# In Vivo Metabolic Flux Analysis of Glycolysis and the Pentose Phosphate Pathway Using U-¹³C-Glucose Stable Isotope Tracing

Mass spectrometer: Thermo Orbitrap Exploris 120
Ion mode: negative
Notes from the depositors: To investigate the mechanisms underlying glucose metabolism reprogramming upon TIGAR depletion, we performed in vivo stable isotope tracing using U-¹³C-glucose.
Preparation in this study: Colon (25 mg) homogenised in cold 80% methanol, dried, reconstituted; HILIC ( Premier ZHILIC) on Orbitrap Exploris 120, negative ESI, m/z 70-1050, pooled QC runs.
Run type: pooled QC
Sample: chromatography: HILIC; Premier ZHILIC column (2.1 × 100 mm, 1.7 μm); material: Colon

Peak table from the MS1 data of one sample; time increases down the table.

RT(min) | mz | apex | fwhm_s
5.82 | 742.9900 | 8.0e4 | 2
5.82 | 620.9288 | 6.0e4 | 2
5.82 | 658.8846 | 5.4e4 | 3
5.82 | 852.0037 | 5.1e4 | 3
5.82 | 642.9118 | 5.0e4 | 3
5.82 | 581.9682 | 4.4e4 | 3
5.82 | 603.9513 | 4.3e4 | 2
5.82 | 609.0826 | 3.8e4 | 3
5.82 | 764.9723 | 3.0e4 | 2
5.82 | 576.8808 | 3.0e4 | 4
5.82 | 701.9236 | 2.9e4 | 2
5.82 | 867.9801 | 2.9e4 | 2
5.82 | 664.8919 | 2.5e4 | 2
5.82 | 680.8658 | 2.5e4 | 3
5.82 | 636.8997 | 2.4e4 | 3
5.82 | 566.9168 | 2.2e4 | 3
5.82 | 644.0602 | 2.1e4 | 2
5.82 | 538.9271 | 2.2e5 | 3
5.82 | 844.9515 | 1.4e5 | 2
5.82 | 444.9502 | 1.2e5 | 3
5.82 | 723.0443 | 1.1e5 | 2
5.82 | 652.0905 | 1.0e5 | 3
5.82 | 542.9269 | 9.8e4 | 2
5.82 | 462.9606 | 9.5e4 | 3
5.82 | 866.9329 | 8.0e4 | 2
5.82 | 500.9628 | 7.5e4 | 2
5.82 | 466.8996 | 6.9e4 | 2
5.82 | 500.9251 | 6.7e4 | 2
5.82 | 850.9577 | 6.4e4 | 2
5.82 | 446.9588 | 6.4e4 | 3
5.82 | 622.0795 | 6.3e4 | 3
5.82 | 545.0021 | 5.9e4 | 2
5.82 | 745.0266 | 5.3e4 | 2
5.82 | 674.0711 | 4.8e4 | 2
5.82 | 579.9849 | 4.8e4 | 4
5.82 | 484.9847 | 4.2e4 | 3
5.82 | 800.3363 | 3.9e4 | 3
5.82 | 990.0600 | 3.7e4 | 3
5.82 | 587.9774 | 3.7e4 | 3
5.82 | 524.9166 | 3.4e4 | 2
